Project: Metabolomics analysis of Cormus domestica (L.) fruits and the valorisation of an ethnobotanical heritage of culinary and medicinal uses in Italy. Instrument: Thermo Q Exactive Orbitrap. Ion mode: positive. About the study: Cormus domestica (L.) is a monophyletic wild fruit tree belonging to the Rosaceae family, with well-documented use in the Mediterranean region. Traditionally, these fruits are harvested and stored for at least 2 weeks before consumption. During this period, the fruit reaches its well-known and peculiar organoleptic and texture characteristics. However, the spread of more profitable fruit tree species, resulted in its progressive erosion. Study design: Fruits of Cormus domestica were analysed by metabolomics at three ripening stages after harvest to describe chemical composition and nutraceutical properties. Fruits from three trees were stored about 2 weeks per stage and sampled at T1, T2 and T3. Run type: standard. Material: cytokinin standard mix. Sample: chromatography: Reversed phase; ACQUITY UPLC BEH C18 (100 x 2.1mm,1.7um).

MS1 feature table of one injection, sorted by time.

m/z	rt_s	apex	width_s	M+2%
169.9902	808	3.1e5	19	-
166.9637	809	4.7e5	43	-
127.0752	809	3.5e5	4	-
171.0333	809	2.0e6	28	-
175.0255	809	1.2e6	31	-
127.0751	810	3.7e5	2	-
161.9812	810	1.8e6	35	-
174.0321	810	7.2e5	28	-
117.9710	811	3.4e5	29	-
172.0324	812	1.8e6	28	-
165.9807	812	2.7e5	35	-
174.0286	812	1.3e6	32	-
102.9476	812	2.7e5	21	-
251.9729	813	4.6e5	63	-
184.9888	813	7.3e5	36	-
133.9659	813	4.4e5	33	-
179.9917	814	2.7e5	38	-
105.9711	814	3.4e5	45	-
241.9538	815	2.7e5	40	-
127.0752	815	3.7e5	6	-
143.0337	816	1.2e6	10	-
178.9635	816	7.8e5	47	-
122.9738	818	2.1e6	40	-
153.9921	818	2.8e5	44	-
127.0751	821	3.3e5	7	-
185.0126	822	2.7e5	40	-
269.2474	824	6.6e5	56	-
297.2788	824	6.6e5	50	-
161.9727	826	3.3e5	44	-
127.0752	831	3.5e5	6	-
271.2631	836	1.3e6	61	-
299.2944	836	1.0e6	63	-
125.9861	839	9.7e5	2	-
125.9861	840	9.9e5	3	-
171.9960	849	2.8e5	54	-
144.0010	850	3.4e5	51	-
195.9663	855	2.8e5	44	-
136.9531	856	1.8e6	48	-
130.9817	856	8.7e5	45	-
164.9480	857	4.4e5	43	-
120.9807	858	1.9e6	45	-
158.9628	858	1.1e6	2	-
135.9453	858	6.9e5	34	-
153.9557	859	3.2e5	31	-
158.9628	860	1.3e6	3	-
158.9766	861	3.0e5	34	-
163.9401	861	2.9e5	28	-
158.9628	864	1.4e6	3	-
125.9861	867	1.5e6	25	-
158.9627	867	1.2e6	3	-
125.9861	870	1.6e6	3	-
125.9861	874	1.8e6	3	-
